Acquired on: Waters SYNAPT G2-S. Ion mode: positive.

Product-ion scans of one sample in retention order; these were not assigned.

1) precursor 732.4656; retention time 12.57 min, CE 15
[242.9310,67.7%] [309.1734,56.2%] [431.2653,53.9%] [490.7664,45.4%] [508.1148,96.1%] [514.5882,68.5%] [533.8317,70.0%] [534.6553,51.6%] [592.3814,52.3%] [606.3616,44.6%] [618.7827,51.6%] [621.7144,56.9%] [635.3995,100.0%] [661.8338,84.6%] [684.1782,45.4%] [709.0269,67.7%] [720.1862,93.1%] [722.3470,82.3%] [723.7145,45.4%] [727.2115,71.5%] [730.1825,80.8%] [730.9603,60.0%]

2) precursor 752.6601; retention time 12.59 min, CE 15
[280.9376,38.8%] [421.7988,40.3%] [424.0497,41.8%] [485.3060,38.3%] [504.3168,41.8%] [509.5627,55.7%] [553.0083,40.8%] [568.9420,47.3%] [579.5135,56.7%] [598.3862,43.8%] [610.6277,36.8%] [646.8840,50.2%] [680.1708,48.8%] [689.5704,49.8%] [702.6862,49.8%] [716.0194,42.3%] [720.0333,53.7%] [727.3223,41.8%] [732.7861,53.2%] [742.6274,100.0%] [747.1016,44.8%] [750.9931,40.3%]

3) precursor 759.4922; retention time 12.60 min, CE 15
[432.2653,25.7%] [490.3053,23.3%] [497.5298,23.7%] [525.3249,24.5%] [559.5031,31.0%] [559.7428,47.0%] [562.3574,22.0%] [607.3490,26.9%] [625.0346,29.0%] [636.2006,26.9%] [654.5112,100.0%] [693.8039,50.6%] [698.8990,29.0%] [705.7309,37.1%] [707.4389,53.9%] [718.2288,35.9%] [722.8296,35.1%] [731.2148,33.9%] [731.9658,25.3%] [743.8191,23.3%] [750.9839,44.1%] [751.3190,36.7%]

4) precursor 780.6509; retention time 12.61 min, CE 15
[209.1274,61.8%] [411.2518,36.9%] [474.3034,47.8%] [503.5568,44.6%] [618.9829,61.8%] [626.8693,36.3%] [634.4102,52.9%] [669.4303,39.5%] [674.8062,50.3%] [677.7785,53.5%] [688.4045,49.0%] [690.4366,39.5%] [691.2273,36.3%] [696.6447,43.3%] [706.0171,100.0%] [729.8100,50.7%] [738.0609,51.0%] [765.4840,51.0%] [769.8054,61.8%] [771.0462,68.8%] [773.5113,49.7%] [775.4934,58.0%]

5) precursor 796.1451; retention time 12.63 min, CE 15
[103.0768,50.9%] [193.1321,62.3%] [327.1569,88.6%] [453.7710,54.4%] [508.9788,67.5%] [534.5035,50.9%] [538.0665,50.0%] [581.7009,94.7%] [589.3625,61.4%] [590.9719,57.0%] [651.5558,52.7%] [655.7175,57.9%] [655.9379,55.3%] [679.0311,61.4%] [686.0423,74.6%] [720.9072,62.3%] [748.4605,59.7%] [751.5047,62.3%] [761.6160,69.3%] [765.6323,47.4%] [768.0837,100.0%] [788.7665,87.7%]

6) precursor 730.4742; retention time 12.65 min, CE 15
[136.1373,35.2%] [223.8140,35.8%] [375.9021,35.8%] [377.2130,40.6%] [386.2313,35.2%] [437.2683,50.3%] [463.8803,67.3%] [474.9669,66.1%] [504.0179,37.6%] [567.6837,38.2%] [583.8666,51.5%] [596.6085,40.6%] [600.7755,100.0%] [622.2538,58.8%] [653.5274,64.3%] [656.8168,52.7%] [665.7741,63.0%] [681.4180,35.8%] [692.3752,40.0%] [718.4217,36.4%] [722.6852,81.8%] [725.9569,36.4%]

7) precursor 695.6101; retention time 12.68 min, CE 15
[345.1980,83.2%] [349.2128,83.2%] [350.7227,87.1%] [444.2610,53.5%] [469.9577,50.5%] [487.0333,61.4%] [496.2954,52.5%] [519.6517,53.5%] [538.8120,46.5%] [544.9828,68.3%] [550.3245,66.4%] [592.4669,62.4%] [601.7141,88.1%] [610.3471,47.5%] [623.7924,64.4%] [627.7231,64.4%] [651.0745,47.5%] [657.3992,55.5%] [657.4295,51.5%] [661.7047,66.4%] [666.1648,100.0%] [686.9370,48.5%]

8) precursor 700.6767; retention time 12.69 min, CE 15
[372.2465,39.3%] [402.9267,93.6%] [412.2585,41.4%] [453.2752,40.7%] [465.9548,43.6%] [477.8997,44.3%] [507.3179,51.4%] [509.5260,64.3%] [527.3315,70.7%] [533.5890,40.0%] [536.5833,40.0%] [560.5422,40.7%] [567.3377,44.3%] [597.3741,57.1%] [608.0489,41.4%] [610.6320,75.0%] [620.4074,65.0%] [628.8656,60.7%] [678.2401,47.1%] [695.0921,71.4%] [697.4315,100.0%] [698.7897,50.0%]

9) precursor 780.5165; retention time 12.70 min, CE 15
[359.1955,37.9%] [451.2813,52.7%] [452.0765,47.9%] [456.2815,38.5%] [461.2678,36.1%] [478.9705,37.3%] [523.6541,42.0%] [548.5352,68.1%] [567.7331,84.6%] [582.9332,36.1%] [594.6325,50.3%] [607.8766,40.2%] [638.0486,57.4%] [652.3877,47.3%] [655.7674,100.0%] [664.7371,57.4%] [696.9358,40.2%] [723.6974,56.2%] [755.2962,53.9%] [767.9803,44.4%] [769.9684,41.4%] [772.8123,37.9%]

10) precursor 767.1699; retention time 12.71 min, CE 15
[147.1008,27.5%] [238.8251,37.4%] [394.2375,19.0%] [510.3005,23.4%] [511.9090,24.9%] [546.0961,31.1%] [548.3387,18.8%] [562.3521,26.2%] [571.5499,34.8%] [573.7058,27.8%] [578.0253,19.8%] [579.0907,29.7%] [579.8659,39.2%] [595.9344,35.9%] [655.4061,23.8%] [723.4506,52.4%] [737.4852,19.8%] [751.3610,100.0%] [754.4736,20.1%] [756.3417,45.8%] [758.8179,23.8%] [765.4810,30.4%]

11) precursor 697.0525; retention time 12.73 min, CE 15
[93.0674,39.6%] [195.8155,46.8%] [357.2260,43.2%] [483.3104,45.6%] [489.9592,44.4%] [504.2381,39.6%] [526.0842,36.7%] [536.0104,39.1%] [542.6635,36.1%] [545.9426,74.6%] [607.3762,43.9%] [612.0196,53.9%] [615.8214,100.0%] [624.7383,42.6%] [632.9888,55.6%] [635.0177,37.3%] [681.7447,40.8%] [687.2224,52.1%] [687.6694,44.4%] [689.6064,58.1%] [692.4413,38.5%] [697.0489,43.2%]

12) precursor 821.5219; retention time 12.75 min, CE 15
[244.1434,55.9%] [287.8256,36.7%] [336.2029,46.0%] [389.2302,39.1%] [446.5247,32.3%] [529.8853,79.5%] [545.8635,39.7%] [562.1890,38.5%] [570.3721,45.3%] [653.4102,59.0%] [659.5367,82.0%] [661.6592,42.3%] [686.1801,32.3%] [746.2049,39.1%] [747.6646,60.3%] [753.7028,32.3%] [758.0528,57.8%] [788.7753,59.0%] [789.9578,100.0%] [790.2352,47.2%] [805.0298,50.3%] [816.5048,38.5%]

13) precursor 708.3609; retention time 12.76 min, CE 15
[330.9299,75.3%] [402.0427,52.8%] [419.2555,47.3%] [441.2560,52.8%] [446.5256,41.1%] [460.3071,64.4%] [505.3065,54.5%] [519.3008,65.8%] [566.3575,47.3%] [568.1370,63.0%] [615.3715,43.2%] [631.3975,56.9%] [634.7370,100.0%] [639.6354,52.8%] [639.6525,41.8%] [639.7977,85.7%] [661.0764,45.2%] [673.8307,43.8%] [692.2678,54.1%] [694.4185,48.6%] [695.1807,82.2%] [706.7475,52.1%]

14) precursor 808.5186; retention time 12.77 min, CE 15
[89.0612,31.1%] [168.0037,30.6%] [184.0742,30.6%] [452.2755,28.8%] [454.8261,27.7%] [517.1074,50.3%] [542.3321,32.8%] [543.5387,31.1%] [554.3502,33.9%] [568.9512,53.7%] [592.4067,55.4%] [614.1249,46.9%] [633.1484,31.1%] [688.5179,49.2%] [702.6689,31.1%] [708.4336,51.5%] [718.4390,32.8%] [724.4464,29.6%] [765.1365,72.4%] [790.8112,40.2%] [806.5703,100.0%] [808.5080,30.6%]

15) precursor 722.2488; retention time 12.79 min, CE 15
[387.2328,59.1%] [432.2673,63.7%] [464.1018,34.4%] [518.9247,33.5%] [530.1320,41.9%] [561.9997,52.5%] [571.5054,44.7%] [571.7457,34.4%] [594.6962,61.9%] [596.8752,31.6%] [602.6774,32.6%] [642.9218,35.4%] [660.4198,31.2%] [664.4319,33.5%] [688.5564,52.1%] [689.7745,70.2%] [701.9856,100.0%] [707.4450,35.4%] [708.4391,53.5%] [709.0720,35.8%] [709.6659,69.8%] [714.1516,46.0%]

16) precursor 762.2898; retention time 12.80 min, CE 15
[87.0453,26.4%] [216.1360,26.8%] [345.9839,26.1%] [470.4267,34.4%] [493.1004,28.3%] [559.4354,32.3%] [584.6620,24.3%] [621.3795,29.0%] [621.7917,26.1%] [624.7750,50.3%] [654.3991,25.0%] [669.0145,30.8%] [686.9103,33.7%] [687.5982,27.5%] [700.0943,25.0%] [719.5623,24.3%] [724.8639,38.8%] [725.9881,100.0%] [734.6093,38.8%] [738.1157,35.5%] [742.3364,53.6%] [752.7216,48.9%]

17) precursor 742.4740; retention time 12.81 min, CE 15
[487.3283,60.1%] [512.8140,63.2%] [553.3370,49.7%] [555.8479,46.6%] [600.3660,43.6%] [602.9487,82.2%] [609.3679,100.0%] [632.1502,37.4%] [663.1511,44.2%] [668.1554,44.8%] [670.2494,77.9%] [677.8869,42.9%] [704.4426,39.9%] [719.4646,46.6%] [726.8130,56.4%] [734.2166,38.0%] [735.5751,71.1%] [735.6817,53.6%] [737.0740,60.1%] [738.5577,42.3%] [738.8796,42.9%] [742.4648,56.4%]

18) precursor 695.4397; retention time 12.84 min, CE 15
[168.1201,37.9%] [358.2103,53.8%] [360.2065,40.9%] [421.9340,34.8%] [432.2535,37.1%] [486.7862,87.9%] [489.2931,36.4%] [505.2850,41.7%] [523.3322,37.9%] [533.0042,54.5%] [538.3175,53.0%] [564.9646,80.3%] [577.0325,58.3%] [595.7790,58.3%] [626.8806,49.2%] [630.6562,38.6%] [639.7394,37.9%] [642.3839,37.9%] [642.5842,100.0%] [646.0624,40.2%] [686.5581,74.2%] [695.4411,77.5%]

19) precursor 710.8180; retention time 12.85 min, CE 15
[258.8287,57.4%] [334.9831,56.5%] [350.2165,50.4%] [412.9232,46.1%] [438.7660,51.3%] [483.1116,73.9%] [534.1932,46.1%] [548.0133,46.6%] [550.3266,50.6%] [572.0166,56.5%] [606.5764,51.3%] [611.9935,73.0%] [642.4045,100.0%] [654.3994,56.5%] [666.1218,69.6%] [666.3808,77.4%] [673.1727,66.1%] [680.1822,56.5%] [694.1089,52.2%] [698.4229,80.9%] [700.7703,61.7%] [701.9331,53.0%]

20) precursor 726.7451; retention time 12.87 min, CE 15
[277.0984,39.5%] [469.2964,40.0%] [515.3119,55.1%] [519.3132,40.3%] [537.8232,42.2%] [552.6236,44.9%] [585.1013,43.3%] [589.3526,40.5%] [596.3832,52.4%] [601.8981,47.6%] [606.3767,47.6%] [616.2105,50.3%] [637.0516,37.3%] [655.9098,36.7%] [658.2292,52.4%] [672.9196,42.2%] [687.4298,36.2%] [689.2524,50.8%] [701.2328,100.0%] [703.4357,42.7%] [707.0397,35.7%] [718.7673,54.0%]

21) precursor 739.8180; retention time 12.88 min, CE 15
[472.6762,82.8%] [504.3054,59.0%] [504.9703,63.4%] [523.3197,52.2%] [524.3508,59.7%] [550.8514,56.0%] [552.0810,68.7%] [554.7414,71.6%] [571.5518,49.3%] [604.5697,97.7%] [604.9681,100.0%] [634.8109,58.2%] [646.6834,74.6%] [665.0695,67.9%] [665.8444,64.9%] [685.6074,92.5%] [702.5938,61.2%] [709.1142,73.9%] [711.1234,73.9%] [723.7034,54.5%] [724.9506,55.2%] [728.6152,54.1%]

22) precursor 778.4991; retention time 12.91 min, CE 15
[133.0896,90.4%] [184.0751,53.3%] [470.7876,68.2%] [515.2043,39.3%] [566.1132,48.1%] [592.8591,48.9%] [603.1822,87.4%] [617.5688,48.1%] [618.5795,61.5%] [627.0554,39.3%] [642.6097,43.7%] [658.4785,100.0%] [669.3840,40.7%] [681.4138,40.0%] [687.9045,51.9%] [731.9404,53.3%] [732.7903,51.1%] [739.4419,42.2%] [742.3958,43.7%] [758.0568,51.1%] [760.9769,57.0%] [767.2859,64.5%]

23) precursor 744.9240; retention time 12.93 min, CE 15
[441.9426,55.2%] [469.9622,52.7%] [520.8235,66.7%] [547.5988,45.5%] [589.5378,97.6%] [592.8700,80.0%] [650.9977,52.1%] [658.6666,47.9%] [662.9015,49.1%] [668.1292,54.5%] [675.4210,44.2%] [682.6867,64.3%] [721.9581,55.2%] [724.8381,54.0%] [727.2238,55.2%] [729.0175,47.3%] [735.8579,46.7%] [737.4171,64.8%] [738.8009,63.0%] [739.1608,84.9%] [739.4808,55.8%] [741.5565,100.0%]

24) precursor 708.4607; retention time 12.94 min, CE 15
[89.0613,33.1%] [229.1589,31.9%] [254.1576,46.6%] [311.2922,37.4%] [313.3117,35.0%] [373.3776,46.6%] [455.7879,49.1%] [533.3271,54.0%] [535.3698,44.2%] [546.4107,49.1%] [553.6002,34.4%] [572.9623,84.0%] [593.3590,69.3%] [604.6198,34.4%] [624.3712,49.7%] [650.3990,38.6%] [659.6149,52.1%] [674.4359,54.0%] [693.9135,35.6%] [698.1860,38.6%] [699.6826,94.5%] [701.8521,100.0%]

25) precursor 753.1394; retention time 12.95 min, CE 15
[103.0749,47.0%] [158.0923,45.7%] [360.1985,43.7%] [405.9391,74.2%] [411.9223,34.4%] [456.7865,47.0%] [490.3727,35.1%] [494.0457,45.7%] [564.9408,34.4%] [565.8118,92.0%] [650.8987,42.4%] [655.1202,91.4%] [669.4292,35.8%] [673.7734,100.0%] [706.4745,46.4%] [708.7687,54.3%] [733.1297,55.6%] [733.2836,43.0%] [734.7875,39.7%] [736.0377,40.4%] [738.1393,59.6%] [747.4684,72.2%]

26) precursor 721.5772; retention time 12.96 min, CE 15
[348.2115,91.9%] [446.7644,61.0%] [470.2916,39.7%] [497.5279,39.7%] [499.9684,65.4%] [513.1692,100.0%] [548.8196,53.7%] [574.1757,49.3%] [586.9529,75.7%] [599.3679,55.1%] [603.2438,64.7%] [618.3883,39.7%] [621.8804,42.7%] [639.9117,41.9%] [658.9095,56.6%] [660.0035,67.6%] [660.7436,61.0%] [661.5812,41.2%] [662.4332,41.9%] [684.6008,84.6%] [688.8199,45.6%] [697.0358,80.9%]

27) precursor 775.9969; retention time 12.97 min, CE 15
[519.9161,100.0%] [531.1120,63.5%] [564.3467,45.0%] [580.1247,43.0%] [587.3555,44.3%] [628.3801,53.6%] [632.4077,58.3%] [633.6415,49.0%] [633.8546,45.0%] [645.9193,47.0%] [659.9104,63.5%] [673.5820,49.6%] [698.7382,74.8%] [698.8333,51.0%] [718.4393,53.0%] [724.0470,64.9%] [728.4701,65.5%] [729.0665,66.2%] [741.4550,56.3%] [752.3080,67.5%] [766.6912,74.2%] [770.8694,60.9%]

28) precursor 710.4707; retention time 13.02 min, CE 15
[199.0947,69.7%] [287.1428,58.6%] [348.2156,73.7%] [412.6542,59.6%] [426.0731,59.6%] [447.2430,62.6%] [454.4725,66.7%] [464.6750,78.8%] [514.3192,53.5%] [541.3354,68.7%] [577.6821,60.6%] [646.0544,68.7%] [666.0674,73.7%] [671.4009,75.8%] [672.1758,73.7%] [686.4310,76.8%] [687.1716,100.0%] [688.1658,53.5%] [691.9486,56.5%] [698.5532,60.6%] [698.7762,59.6%] [705.3199,100.0%]

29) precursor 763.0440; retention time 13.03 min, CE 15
[307.1808,100.0%] [388.8919,39.7%] [445.9353,49.6%] [471.2905,89.3%] [508.1143,59.5%] [570.6155,42.0%] [575.4769,39.7%] [595.5701,75.6%] [607.3666,95.4%] [629.0715,46.6%] [645.7755,57.3%] [650.3364,70.2%] [654.1479,45.8%] [654.6573,68.7%] [660.5276,39.7%] [674.7050,61.8%] [692.4388,67.9%] [694.0917,55.7%] [699.7598,49.6%] [706.7486,43.5%] [745.8541,41.2%] [753.4656,42.0%]

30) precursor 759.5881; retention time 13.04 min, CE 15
[194.1239,33.5%] [200.1199,40.2%] [224.1301,75.6%] [415.7725,76.8%] [417.2486,45.1%] [424.2597,35.4%] [461.2912,68.3%] [473.5366,37.2%] [491.3033,37.8%] [548.9893,44.5%] [571.7693,100.0%] [588.3787,41.5%] [590.8827,48.2%] [609.9880,91.5%] [650.8103,57.9%] [673.6232,43.3%] [690.0860,39.6%] [692.6359,54.2%] [700.4525,43.9%] [732.1366,99.4%] [740.0235,76.2%] [755.0301,65.9%]

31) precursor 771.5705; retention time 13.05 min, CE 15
[191.1280,44.3%] [253.1591,44.8%] [357.7286,26.3%] [390.2234,25.8%] [403.9255,26.8%] [430.5294,34.5%] [446.9897,69.1%] [481.6875,59.3%] [497.8211,39.7%] [521.3181,41.2%] [565.6149,27.3%] [583.8900,46.9%] [592.3781,27.3%] [603.1316,43.3%] [622.3851,34.5%] [623.8704,37.6%] [641.0120,27.3%] [650.8939,100.0%] [742.5276,36.6%] [747.4852,32.5%] [761.7388,30.9%] [764.9837,26.8%]

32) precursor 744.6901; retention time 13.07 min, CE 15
[237.7350,27.7%] [390.8365,30.5%] [442.0256,26.7%] [471.9316,26.7%] [479.9612,67.7%] [610.3858,27.4%] [655.7249,24.2%] [656.4215,59.7%] [660.9011,43.7%] [663.0748,29.5%] [682.8287,59.7%] [684.4468,40.0%] [689.6663,25.6%] [695.4377,34.0%] [695.6713,24.2%] [706.0891,24.9%] [711.0309,47.0%] [718.2036,73.0%] [731.6221,26.7%] [734.1864,28.1%] [734.7369,100.0%] [736.5898,54.1%]

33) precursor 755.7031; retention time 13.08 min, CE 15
[86.0981,44.8%] [184.0741,74.0%] [397.7291,47.1%] [469.0309,60.4%] [504.3007,31.0%] [523.0698,100.0%] [530.0762,35.1%] [534.3717,44.3%] [572.3533,37.9%] [577.5547,47.1%] [605.1059,43.1%] [606.4019,50.6%] [626.8351,34.5%] [629.1465,62.1%] [651.8143,46.0%] [652.9245,33.9%] [655.1520,33.9%] [655.9532,29.9%] [711.4159,32.2%] [730.9542,32.8%] [733.3611,31.0%] [747.6337,85.1%]

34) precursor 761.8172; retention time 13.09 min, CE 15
[299.9214,47.6%] [359.2123,55.6%] [480.9096,62.7%] [484.3042,87.3%] [508.3257,48.4%] [515.5158,54.8%] [526.7314,64.3%] [583.3282,61.0%] [604.9413,61.1%] [624.2243,51.6%] [665.0016,69.8%] [703.1094,54.8%] [704.3332,49.2%] [720.4418,62.7%] [731.6989,50.0%] [732.1788,54.0%] [733.4608,51.6%] [741.8193,57.9%] [742.8134,100.0%] [746.9415,54.8%] [750.9068,66.7%] [759.1721,57.2%]

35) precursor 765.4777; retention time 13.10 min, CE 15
[193.1341,35.2%] [349.2231,33.0%] [431.2493,48.6%] [452.4807,72.6%] [489.2322,33.0%] [539.1514,57.0%] [544.3195,32.4%] [544.3416,35.2%] [599.6340,94.4%] [606.8654,31.8%] [634.2269,40.8%] [664.6782,30.7%] [668.8193,41.9%] [696.7045,38.5%] [699.6719,64.3%] [702.7393,100.0%] [705.8575,58.6%] [707.1392,49.2%] [709.4421,38.1%] [733.0172,39.7%] [746.4767,56.4%] [759.1353,49.7%]

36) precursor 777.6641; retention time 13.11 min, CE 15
[398.0583,100.0%] [413.4894,55.4%] [470.2615,46.2%] [519.3218,43.7%] [550.7498,55.4%] [566.3607,52.9%] [586.6130,63.9%] [588.3571,53.8%] [618.9681,47.1%] [649.2166,71.4%] [669.2119,45.4%] [682.3040,66.4%] [684.0790,46.2%] [693.3355,49.6%] [716.6133,77.3%] [716.8624,46.2%] [753.4725,78.0%] [767.8900,73.1%] [772.9437,62.2%] [773.1975,84.0%] [774.2893,68.0%] [775.9060,45.4%]

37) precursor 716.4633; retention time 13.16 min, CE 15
[124.9222,45.9%] [242.9312,50.4%] [383.2303,62.4%] [407.2687,84.4%] [422.7955,46.8%] [456.2799,64.2%] [469.2862,46.8%] [517.3377,63.3%] [549.1099,65.1%] [574.8661,65.1%] [576.6929,48.6%] [605.0552,42.2%] [611.3685,74.3%] [631.1233,47.7%] [639.1494,57.8%] [648.9269,43.1%] [656.9072,68.8%] [669.1697,47.7%] [687.7644,45.9%] [701.9349,52.3%] [706.1104,100.0%] [706.1963,56.9%]

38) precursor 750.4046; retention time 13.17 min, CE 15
[321.1964,34.8%] [455.7889,39.7%] [493.9809,39.1%] [518.5731,62.7%] [563.0893,44.7%] [595.6238,46.6%] [611.6180,54.1%] [614.8851,69.6%] [616.7100,49.7%] [625.9239,44.1%] [630.5642,44.1%] [647.0612,36.0%] [648.2477,70.8%] [649.7679,43.5%] [681.4258,47.2%] [685.7515,49.7%] [720.4720,37.3%] [723.4417,44.7%] [723.6780,44.7%] [728.9438,36.0%] [741.1227,59.0%] [742.3208,100.0%]

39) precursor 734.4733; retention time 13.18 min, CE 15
[158.0990,44.9%] [229.0821,36.1%] [350.2180,46.2%] [358.2064,38.8%] [468.2760,36.7%] [476.2861,66.0%] [488.8117,44.9%] [498.9787,34.7%] [503.8338,37.4%] [519.3248,44.9%] [557.3372,44.2%] [557.9952,37.4%] [579.5215,38.8%] [606.3808,40.1%] [607.3614,42.9%] [611.5904,100.0%] [621.1848,46.2%] [621.3740,70.7%] [699.9628,42.9%] [705.9376,37.4%] [717.4542,46.9%] [732.9643,56.5%]

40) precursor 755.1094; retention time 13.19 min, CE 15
[184.0755,30.3%] [431.6520,63.6%] [513.1663,33.6%] [513.6542,36.0%] [542.9299,32.3%] [568.0292,81.3%] [570.8485,44.8%] [572.6951,34.6%] [577.9641,36.9%] [599.2008,28.5%] [604.6784,100.0%] [644.1578,35.5%] [663.2130,33.6%] [666.0524,28.5%] [678.3429,28.5%] [692.2800,36.9%] [705.9436,37.8%] [714.6644,49.1%] [719.4467,31.3%] [724.6451,35.5%] [738.2059,30.4%] [744.3212,60.7%]

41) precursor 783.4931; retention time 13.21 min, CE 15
[184.0736,53.0%] [569.5962,45.1%] [589.1044,57.7%] [590.0930,37.7%] [599.4899,47.6%] [679.4045,40.0%] [715.8427,58.1%] [733.8226,47.5%] [737.1962,45.1%] [757.0562,51.8%] [765.6573,48.7%] [765.9778,57.3%] [766.6857,82.0%] [767.7303,36.9%] [774.2499,50.6%] [775.3121,57.7%] [776.7344,64.3%] [777.6022,49.4%] [778.0865,43.5%] [779.1866,100.0%] [779.2603,38.1%] [783.4847,60.4%]

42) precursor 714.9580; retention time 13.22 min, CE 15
[247.8352,55.5%] [521.5344,80.1%] [524.0262,52.3%] [560.0671,38.2%] [568.7475,53.4%] [617.7759,44.5%] [618.7305,60.2%] [661.8234,66.5%] [666.2598,40.3%] [676.9321,40.8%] [684.3409,41.3%] [684.4376,100.0%] [687.1432,40.3%] [687.4764,46.6%] [698.6437,65.4%] [698.9843,90.0%] [703.5405,56.5%] [706.2145,60.2%] [710.9985,62.3%] [711.2070,58.6%] [712.1469,56.0%] [712.9322,49.2%]

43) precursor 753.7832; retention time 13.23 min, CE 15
[429.9421,47.4%] [471.5409,38.7%] [483.6984,38.7%] [570.8625,41.0%] [598.3854,80.6%] [609.9734,74.2%] [698.4470,36.9%] [718.5386,59.6%] [729.4532,73.8%] [730.4571,50.1%] [733.7571,77.0%] [734.8063,43.7%] [737.0566,66.5%] [737.8539,63.7%] [738.7052,71.0%] [739.1226,46.0%] [741.2590,100.0%] [743.6357,47.4%] [745.4932,36.4%] [746.1230,71.4%] [747.9391,40.0%] [753.7821,46.4%]

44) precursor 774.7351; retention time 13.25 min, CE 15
[436.2678,44.5%] [540.9543,42.3%] [556.3645,47.2%] [650.9048,45.1%] [680.5743,53.3%] [689.1882,63.7%] [706.3351,59.9%] [713.8604,52.7%] [714.2737,39.0%] [723.3041,41.8%] [745.9117,100.0%] [747.7947,42.3%] [753.0401,40.7%] [753.0760,68.7%] [753.7114,46.1%] [754.1981,97.2%] [755.7314,52.2%] [758.8182,40.7%] [767.1652,86.2%] [767.2154,52.7%] [768.2224,57.7%] [770.3695,59.3%]

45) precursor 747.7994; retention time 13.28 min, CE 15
[562.0266,95.1%] [589.6183,59.8%] [720.6733,79.9%] [723.3388,62.3%] [723.6569,69.1%] [725.2689,64.7%] [726.8412,74.5%] [726.8545,70.1%] [728.2148,97.1%] [729.8966,56.9%] [730.4347,78.0%] [732.0087,78.4%] [733.3400,60.8%] [733.3813,55.9%] [736.5719,100.0%] [737.0566,71.6%] [741.4637,61.3%] [741.8978,85.3%] [742.2580,74.0%] [743.1378,78.0%] [744.4666,61.3%] [747.7985,82.4%]

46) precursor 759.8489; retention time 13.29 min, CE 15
[69.9277,57.0%] [461.7860,52.5%] [600.1800,56.1%] [710.0552,52.9%] [720.0458,60.2%] [732.2662,86.0%] [736.3304,75.1%] [736.9034,54.3%] [739.8557,56.1%] [743.7194,63.8%] [743.8284,58.4%] [744.0468,58.0%] [748.8537,58.0%] [750.1163,55.7%] [751.2210,70.2%] [753.0245,53.9%] [754.6664,100.0%] [754.7738,59.7%] [754.7869,62.5%] [754.8105,62.0%] [755.9789,69.7%] [756.8276,56.6%]

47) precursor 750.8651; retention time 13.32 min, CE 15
[122.9244,48.3%] [595.2368,49.3%] [702.2984,61.2%] [711.2053,55.0%] [722.2416,48.9%] [725.5767,94.4%] [727.2596,75.4%] [729.5980,48.9%] [734.6810,61.9%] [736.4796,73.1%] [738.1388,81.0%] [739.6677,63.4%] [741.9688,63.0%] [743.0212,86.2%] [743.6895,61.9%] [744.0118,59.0%] [745.4603,81.5%] [746.1343,52.9%] [747.1736,54.3%] [748.2204,53.2%] [748.3651,100.0%] [750.8553,62.3%]

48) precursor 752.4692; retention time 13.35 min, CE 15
[470.2928,24.2%] [485.6566,22.6%] [617.0552,25.1%] [696.8649,23.6%] [715.7105,25.8%] [716.3557,41.6%] [719.1194,31.8%] [719.7356,31.0%] [728.8225,24.5%] [730.5521,23.9%] [731.9406,26.1%] [735.6843,25.5%] [735.7490,26.2%] [736.0819,30.2%] [741.6285,33.1%] [741.9142,21.6%] [744.8126,22.9%] [746.2769,31.9%] [746.8754,22.1%] [748.1482,23.4%] [748.8900,37.0%] [752.4777,100.0%]

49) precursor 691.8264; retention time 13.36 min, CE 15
[511.4792,79.1%] [585.3724,54.2%] [587.6819,87.3%] [598.2225,45.1%] [604.3937,65.2%] [605.9156,60.5%] [615.6050,72.3%] [654.1343,62.2%] [664.1822,49.0%] [672.7451,61.3%] [673.4393,66.8%] [676.9744,89.3%] [678.5218,45.9%] [680.1086,56.1%] [683.0128,70.0%] [685.5267,100.0%] [686.3239,68.0%] [686.5414,73.5%] [686.9310,47.4%] [686.9703,79.1%] [688.0312,53.0%] [688.6277,45.9%]

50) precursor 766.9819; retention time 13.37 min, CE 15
[122.9254,100.0%] [258.9030,54.7%] [519.1137,55.1%] [724.6885,61.5%] [733.8699,82.1%] [740.4523,62.3%] [740.5397,63.4%] [743.4640,68.3%] [743.5745,79.5%] [743.6238,56.6%] [745.3820,76.5%] [746.1680,76.5%] [751.4644,91.1%] [753.2280,77.2%] [757.4671,71.7%] [758.8931,60.4%] [760.2281,86.2%] [760.2844,57.4%] [761.0436,61.1%] [761.1667,71.7%] [762.1354,86.2%] [762.6452,97.5%]

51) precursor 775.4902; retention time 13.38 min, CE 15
[656.9820,37.3%] [730.9600,39.5%] [733.3715,48.2%] [738.1151,38.4%] [738.4492,68.6%] [738.6510,38.6%] [742.0466,41.5%] [742.7115,67.8%] [743.1340,42.8%] [748.9525,43.7%] [752.9265,44.5%] [761.6952,58.3%] [762.8958,48.7%] [763.5362,84.9%] [765.8992,88.5%] [767.4782,93.8%] [768.9386,54.6%] [769.1434,44.8%] [769.2665,42.3%] [771.1529,42.0%] [773.9195,38.3%] [775.4929,100.0%]

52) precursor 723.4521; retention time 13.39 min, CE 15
[535.3412,49.7%] [573.8442,61.8%] [599.2168,62.5%] [604.9718,50.0%] [609.1188,54.6%] [697.0322,50.6%] [698.6126,74.4%] [699.1876,58.2%] [702.9302,94.2%] [704.5419,56.7%] [705.0360,51.5%] [706.1722,57.6%] [708.4255,62.8%] [709.2080,64.6%] [710.8558,67.1%] [715.3373,48.8%] [716.0883,50.0%] [716.6894,68.9%] [716.8868,64.3%] [717.5068,60.4%] [718.5920,51.8%] [721.8479,100.0%]

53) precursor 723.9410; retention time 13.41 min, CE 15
[400.9474,50.3%] [531.7520,59.8%] [574.7804,64.3%] [686.6860,55.7%] [690.5943,63.7%] [691.2722,51.8%] [700.2380,61.9%] [702.7733,58.0%] [704.0441,62.2%] [707.9861,98.0%] [713.7491,49.7%] [715.7838,100.0%] [716.3437,63.7%] [716.9019,50.0%] [718.7092,68.8%] [718.7772,49.9%] [719.6117,51.8%] [720.4457,83.9%] [720.9222,67.8%] [721.1901,99.1%] [721.2682,77.7%] [723.9412,76.3%]

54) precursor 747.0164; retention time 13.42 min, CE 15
[89.0608,36.8%] [617.1638,42.4%] [725.4634,35.5%] [725.7807,39.5%] [729.0329,38.7%] [730.8989,49.6%] [731.3497,43.5%] [733.0590,49.8%] [733.3425,42.8%] [736.1768,44.6%] [738.4600,100.0%] [741.3908,46.7%] [741.4609,60.9%] [741.6638,53.4%] [742.2866,68.1%] [743.4669,39.4%] [747.0128,62.7%]

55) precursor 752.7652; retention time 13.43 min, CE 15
[89.0599,89.2%] [184.0739,100.0%] [213.1103,69.8%] [578.3497,58.8%] [646.3951,63.7%] [648.1810,70.7%] [702.3434,69.3%] [710.4362,64.5%] [733.4733,56.2%] [738.7112,59.1%] [739.8702,62.5%] [740.0120,69.6%] [740.0671,57.1%] [743.4590,64.1%] [746.3229,56.2%] [746.8872,58.2%] [746.9543,69.5%] [747.1763,74.5%] [747.4537,63.4%] [748.2345,83.1%] [748.4772,57.2%] [749.6962,56.3%]

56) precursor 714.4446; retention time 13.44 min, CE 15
[89.0602,54.4%] [103.0762,19.9%] [133.0864,23.8%] [490.2945,20.3%] [563.3459,22.8%] [578.3518,22.1%] [593.3683,20.3%] [596.3804,31.4%] [629.0112,21.3%] [630.3976,20.1%] [639.6238,23.1%] [655.3853,19.4%] [690.6676,31.4%] [694.8336,37.6%] [695.4246,34.7%] [696.4056,28.5%] [702.7918,29.9%] [703.4209,24.9%] [708.3766,36.0%] [709.3777,24.1%] [712.2621,20.3%] [714.4488,100.0%]

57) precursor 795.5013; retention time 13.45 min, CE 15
[89.0604,80.3%] [177.1121,29.8%] [505.3007,26.8%] [604.7022,23.0%] [626.4910,31.4%] [642.5730,22.2%] [673.0615,23.0%] [673.6550,22.2%] [695.4239,28.0%] [710.2154,21.6%] [723.9519,32.9%] [731.8873,28.5%] [737.4530,32.8%] [758.8567,24.3%] [774.0907,29.2%] [774.3595,52.9%] [776.3710,22.2%] [782.4700,23.4%] [782.8804,23.8%] [787.5674,25.0%] [793.8474,45.4%] [795.4987,100.0%]

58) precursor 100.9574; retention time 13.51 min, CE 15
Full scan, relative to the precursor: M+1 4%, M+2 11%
[55.3508,5.3%] [71.9174,12.2%] [77.6254,9.4%] [78.4506,8.4%] [79.2828,100.0%] [93.1394,6.1%]

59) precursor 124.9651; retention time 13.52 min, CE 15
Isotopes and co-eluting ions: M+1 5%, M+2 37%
[63.9318,75.0%] [69.1021,80.0%] [84.9594,100.0%] [85.9369,75.0%] [100.0548,88.1%]

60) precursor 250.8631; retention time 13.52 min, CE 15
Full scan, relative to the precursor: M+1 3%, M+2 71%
[55.9341,31.4%] [72.9371,29.4%] [111.9652,41.2%] [118.9184,100.0%] [135.8673,56.9%] [140.8757,76.5%] [140.9154,31.4%] [142.0807,76.5%] [149.9052,35.0%] [151.8640,90.2%] [152.9063,54.9%] [167.9111,60.8%] [168.8692,35.3%] [169.9088,31.4%] [170.9038,31.4%] [172.8644,76.5%] [172.8745,52.9%] [184.9876,56.9%] [188.9288,52.9%] [214.8332,37.3%] [218.8361,70.6%] [222.8639,33.0%]
